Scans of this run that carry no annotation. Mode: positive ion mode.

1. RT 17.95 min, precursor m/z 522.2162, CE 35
ABUNDANT [above 20% of base peak] | 182.0085
LESS ABUNDANT [5-20%] | 164.9574
LOW ABUNDANCE [below 5%] | 314.2253, 146.8564

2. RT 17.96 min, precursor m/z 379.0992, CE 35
ABUNDANT [above 20% of base peak] | 361.0320, 247.0396, 360.0936, 317.0803
LESS ABUNDANT [5-20%] | 289.0624, 270.8902, 349.3210, 333.2105, 291.1385, 180.8102, 343.3543, 283.0062

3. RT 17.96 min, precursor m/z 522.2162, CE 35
ABUNDANT [above 20% of base peak] | 181.9931
LESS ABUNDANT [5-20%] | 164.9504, 395.0636, 183.0797
LOW ABUNDANCE [below 5%] | 361.8464, 184.0177, 352.9195, 324.8655, 343.9334, 505.0972, 353.9027

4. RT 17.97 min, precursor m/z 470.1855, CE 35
ABUNDANT [above 20% of base peak] | 461.8058, 450.2657, 452.9963, 435.2299, 297.2900, 376.9564, 339.2876, 427.3741

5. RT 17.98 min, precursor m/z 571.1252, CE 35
ABUNDANT [above 20% of base peak] | 553.2532, 395.1836, 379.2219, 397.3759
LESS ABUNDANT [5-20%] | 535.3965, 552.6245, 394.2156, 489.8113, 396.6951, 541.0167, 276.8701
LOW ABUNDANCE [below 5%] | 464.8192, 467.1210, 437.2899, 442.2524, 257.2098, 521.0744, 349.3433

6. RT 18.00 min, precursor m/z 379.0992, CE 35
ABUNDANT [above 20% of base peak] | 360.9326, 247.0900, 180.9905, 317.0689, 331.1476, 265.0939, 355.1464, 318.8081
LESS ABUNDANT [5-20%] | 252.1749, 240.8250, 366.2276, 314.6807, 294.8265, 358.0944, 224.1186, 263.0023, 199.1656, 348.2726, 343.9166, 130.1698, 245.1413

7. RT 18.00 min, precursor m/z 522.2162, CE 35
ABUNDANT [above 20% of base peak] | 182.0564
LESS ABUNDANT [5-20%] | 164.9490, 395.0341, 183.0230
LOW ABUNDANCE [below 5%] | 184.0726, 344.0808, 365.2114, 315.2778

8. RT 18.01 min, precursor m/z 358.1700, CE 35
ABUNDANT [above 20% of base peak] | 342.9695, 324.9482, 342.1718
LESS ABUNDANT [5-20%] | 306.9778, 288.8997, 294.1374, 180.0165, 324.1773, 197.9430
LOW ABUNDANCE [below 5%] | 276.1624, 271.1002, 297.1119, 295.8118, 348.8186, 228.2284, 267.9816, 276.8441, 127.0708, 162.9407, 245.2681, 212.1041, 299.9796, 209.1500, 115.9170, 241.0697, 167.0592

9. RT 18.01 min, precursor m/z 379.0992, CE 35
ABUNDANT [above 20% of base peak] | 363.0533, 218.9901, 200.9160, 337.1316
LESS ABUNDANT [5-20%] | 318.9702, 321.1146, 246.9251, 345.3010, 251.2611
LOW ABUNDANCE [below 5%] | 254.0887, 295.2552, 274.9458, 324.0493, 304.9968

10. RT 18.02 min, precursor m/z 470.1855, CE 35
ABUNDANT [above 20% of base peak] | 452.9975
LESS ABUNDANT [5-20%] | 323.1571, 245.2343, 262.0587, 181.9547

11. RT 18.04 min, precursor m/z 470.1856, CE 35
ABUNDANT [above 20% of base peak] | 258.9439, 413.3330, 262.1956, 452.4796

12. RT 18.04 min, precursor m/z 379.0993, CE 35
ABUNDANT [above 20% of base peak] | 361.0622, 247.0690
LESS ABUNDANT [5-20%] | 202.9810, 256.0908, 333.1249, 342.1914, 208.1145, 245.1524, 221.2724, 347.1911, 360.0455, 289.2435, 249.2507, 271.9662

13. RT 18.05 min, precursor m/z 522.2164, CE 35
ABUNDANT [above 20% of base peak] | 182.0678
LESS ABUNDANT [5-20%] | 164.9803, 395.1619, 183.0983
LOW ABUNDANCE [below 5%] | 184.0382, 361.7119

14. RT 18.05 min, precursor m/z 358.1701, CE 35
ABUNDANT [above 20% of base peak] | 324.7966, 342.9101
LESS ABUNDANT [5-20%] | 289.0115, 341.8915, 197.9843, 297.0535, 307.1776, 163.1388, 300.0812, 313.9843
LOW ABUNDANCE [below 5%] | 179.8445, 228.2087, 253.9977, 127.0095, 315.1830, 287.9887, 250.1063, 258.8987, 251.7689, 257.3022, 295.2229, 339.1072, 254.9580, 268.0096

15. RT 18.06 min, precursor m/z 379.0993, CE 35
ABUNDANT [above 20% of base peak] | 362.9552, 218.9988, 200.9634
LESS ABUNDANT [5-20%] | 337.0019, 284.8260
LOW ABUNDANCE [below 5%] | 274.8924, 344.7754, 250.2564, 295.0403, 277.0378, 122.8471, 293.1149, 336.3768, 274.1187, 334.9667, 304.9579

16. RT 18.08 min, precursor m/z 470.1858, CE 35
ABUNDANT [above 20% of base peak] | 337.7335, 459.6911, 451.7238

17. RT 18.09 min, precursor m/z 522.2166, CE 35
ABUNDANT [above 20% of base peak] | 182.0705, 183.1011, 165.0298
LESS ABUNDANT [5-20%] | 165.9979, 393.8260
LOW ABUNDANCE [below 5%] | 264.1923, 147.9966, 315.0428, 364.1254, 232.1087, 515.1646, 291.2790

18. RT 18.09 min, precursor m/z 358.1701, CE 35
ABUNDANT [above 20% of base peak] | 324.8962, 342.9865, 342.3073
LESS ABUNDANT [5-20%] | 300.0706, 288.9915, 294.1784, 306.8939, 276.7391, 271.3395
LOW ABUNDANCE [below 5%] | 311.9205, 179.9335, 336.8969, 296.9081, 296.2741, 126.9291, 115.0315, 272.1718, 294.9078, 145.0864, 328.3220, 268.0001, 150.0524, 211.8936, 315.9930, 227.2000, 230.1887, 216.1976, 257.8529, 225.8694, 314.2883, 155.8533, 302.9314, 167.8328, 254.1300

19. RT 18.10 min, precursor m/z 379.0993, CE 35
ABUNDANT [above 20% of base peak] | 362.9277, 200.9787, 218.9700
LESS ABUNDANT [5-20%] | 337.1117, 334.9673, 275.1019, 315.1047
LOW ABUNDANCE [below 5%] | 307.2619, 345.2060, 249.8413, 324.3317, 246.9052, 257.0712

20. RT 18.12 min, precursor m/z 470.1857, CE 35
ABUNDANT [above 20% of base peak] | 261.7448, 340.9854, 296.1364, 362.3552, 338.2512, 355.7900, 366.1039

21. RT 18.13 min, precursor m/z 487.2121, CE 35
ABUNDANT [above 20% of base peak] | 147.0634, 325.0834, 469.3843, 300.9464, 357.9624

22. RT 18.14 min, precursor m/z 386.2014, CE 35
ABUNDANT [above 20% of base peak] | 295.0275, 324.7878, 254.0627, 182.1553, 367.9450, 270.2210, 261.2097, 368.6820, 115.0034
LESS ABUNDANT [5-20%] | 204.9873, 259.1584

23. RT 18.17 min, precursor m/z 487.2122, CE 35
ABUNDANT [above 20% of base peak] | 272.9242, 397.1525, 394.4085, 357.1492, 268.0322, 305.7608

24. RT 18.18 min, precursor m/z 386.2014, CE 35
ABUNDANT [above 20% of base peak] | 294.9705, 258.7657, 367.9933, 114.9777, 282.1214, 257.9128, 280.1692, 229.2660, 300.7764

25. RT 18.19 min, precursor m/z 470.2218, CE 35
ABUNDANT [above 20% of base peak] | 338.1477, 312.1870, 294.8228, 174.8074, 451.9594

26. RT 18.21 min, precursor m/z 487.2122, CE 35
ABUNDANT [above 20% of base peak] | 372.3987, 470.1918, 469.0956, 146.9515, 397.0912

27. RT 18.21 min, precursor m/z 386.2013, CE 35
ABUNDANT [above 20% of base peak] | 294.7849, 258.8336, 367.9829
LESS ABUNDANT [5-20%] | 320.0606, 181.8669, 256.0163, 114.9395

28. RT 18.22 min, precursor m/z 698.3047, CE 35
ABUNDANT [above 20% of base peak] | 566.5087, 516.8370, 569.0848

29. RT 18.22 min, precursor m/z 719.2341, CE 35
ABUNDANT [above 20% of base peak] | 701.5399, 678.8608, 557.4670, 700.4742

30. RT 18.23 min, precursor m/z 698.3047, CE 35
ABUNDANT [above 20% of base peak] | 530.1830, 360.3111
LESS ABUNDANT [5-20%] | 681.2322, 594.7471, 682.0491, 602.1124, 680.1475

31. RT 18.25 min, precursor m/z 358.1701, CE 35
ABUNDANT [above 20% of base peak] | 294.8821, 340.8351, 258.7187
LESS ABUNDANT [5-20%] | 208.9568, 339.9390
LOW ABUNDANCE [below 5%] | 114.8676, 277.0502, 226.1717, 162.8750, 240.9402, 149.9822, 178.8803

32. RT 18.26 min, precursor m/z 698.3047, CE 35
ABUNDANT [above 20% of base peak] | 536.3914

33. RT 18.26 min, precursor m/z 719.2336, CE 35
ABUNDANT [above 20% of base peak] | 548.0254, 645.2370, 615.1266, 395.1406, 557.3098, 587.0193, 674.2845

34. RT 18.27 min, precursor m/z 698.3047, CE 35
ABUNDANT [above 20% of base peak] | 529.8676, 360.3243

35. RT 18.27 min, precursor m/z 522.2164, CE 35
ABUNDANT [above 20% of base peak] | 182.0728, 183.0806, 395.0457
LESS ABUNDANT [5-20%] | 363.2428, 354.9377, 165.1552, 166.1638, 345.4216, 495.3121
LOW ABUNDANCE [below 5%] | 184.9476, 314.8015, 408.7603, 344.1568, 396.3240, 507.4579

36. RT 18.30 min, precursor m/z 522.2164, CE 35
ABUNDANT [above 20% of base peak] | 182.0711
LESS ABUNDANT [5-20%] | 165.0623
LOW ABUNDANCE [below 5%] | 314.1491

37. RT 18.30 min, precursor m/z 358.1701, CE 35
ABUNDANT [above 20% of base peak] | 294.8861, 340.8942, 258.9038
LESS ABUNDANT [5-20%] | 340.1611, 208.9017, 294.1317
LOW ABUNDANCE [below 5%] | 258.1599, 226.0385, 114.9621, 150.0181, 132.9503, 277.1706, 241.2009, 264.7280

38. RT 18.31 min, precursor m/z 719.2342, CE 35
ABUNDANT [above 20% of base peak] | 444.8481, 527.2960

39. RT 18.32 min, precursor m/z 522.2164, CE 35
ABUNDANT [above 20% of base peak] | 181.9799, 183.0279, 166.0107, 396.0442
LESS ABUNDANT [5-20%] | 395.1844, 164.9804, 379.1923
LOW ABUNDANCE [below 5%] | 479.0251, 353.1351, 458.0936

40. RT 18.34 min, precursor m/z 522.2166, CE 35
ABUNDANT [above 20% of base peak] | 182.1112
LESS ABUNDANT [5-20%] | 164.9984
LOW ABUNDANCE [below 5%] | 314.0687

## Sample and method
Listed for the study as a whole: Petroselinum crispum, blank sample
Instrument: LTQ-FT (Thermo Fisher Scientific)
Run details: treatment: cultivation shelf grown, 34S labeled; cultivar: Paramount; tissue: root
Dataset: LC-MS analysis of parsley
